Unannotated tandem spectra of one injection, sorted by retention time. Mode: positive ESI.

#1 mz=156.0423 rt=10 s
> 50 %: m/z 156.0424
10–50 %: m/z 74.0968 130.0631
≤ 10 %: m/z 56.9652 72.9375 113.9640 121.9907 131.9740

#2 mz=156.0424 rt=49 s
> 50 %: m/z 156.0425
10–50 %: m/z 74.0967 130.0633
≤ 10 %: m/z 56.9657 70.9078 72.9375 73.0828 113.9642

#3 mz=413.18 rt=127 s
> 50 %: m/z 413.1763
10–50 %: m/z 58.9610
≤ 10 %: m/z 56.9775 64.9776 70.8947 263.0480

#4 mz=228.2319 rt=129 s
> 50 %: m/z 228.2327
10–50 %: m/z 70.0655
≤ 10 %: m/z 57.0704 61.9627 62.0606 69.0702 88.0760 97.1015 102.0914 168.8213

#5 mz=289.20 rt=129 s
> 50 %: m/z 171.0143
10–50 %: m/z 153.0035 155.0191 183.1749 239.1119
≤ 10 %: m/z 57.0703 106.0862 121.0290 172.0143 228.2333

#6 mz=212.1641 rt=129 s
> 50 %: m/z 83.0857 149.1326 166.1594 212.1649
10–50 %: m/z 67.0546 69.0704 81.0702 93.0700 107.0858 121.1010

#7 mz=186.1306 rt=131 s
> 50 %: m/z 79.0212 93.0368 163.1152
10–50 %: m/z 61.0109 75.0264 77.0055 81.0004 95.0160 107.0524 145.1045

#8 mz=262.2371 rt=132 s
> 50 %: m/z 262.2380
10–50 %: m/z 74.0604 214.2169
≤ 10 %: m/z 56.0501 57.0704 58.0657 88.0759 118.0863 122.0814 215.2204

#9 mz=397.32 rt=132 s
> 50 %: m/z 379.3145
10–50 %: m/z 380.3173 397.3253
≤ 10 %: m/z 64.9779 69.0450 133.9698

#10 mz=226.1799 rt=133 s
> 50 %: m/z 180.1749 226.1808
10–50 %: m/z 81.0701 83.0858 95.0856 97.1013 100.0758 107.0857 121.1013 163.1483

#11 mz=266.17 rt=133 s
> 50 %: m/z 266.1720
≤ 10 %: m/z 175.0014 207.1354 208.1392

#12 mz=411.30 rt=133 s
> 50 %: m/z 411.3049
10–50 %: m/z 69.0451 133.9703 393.2944
≤ 10 %: m/z 58.9609 95.0160 115.9591 140.9595 163.1719 293.1899

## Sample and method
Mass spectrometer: Q Exactive
Sample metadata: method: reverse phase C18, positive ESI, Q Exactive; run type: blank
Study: ABX 3D Mouse Plates 1-16
Accession: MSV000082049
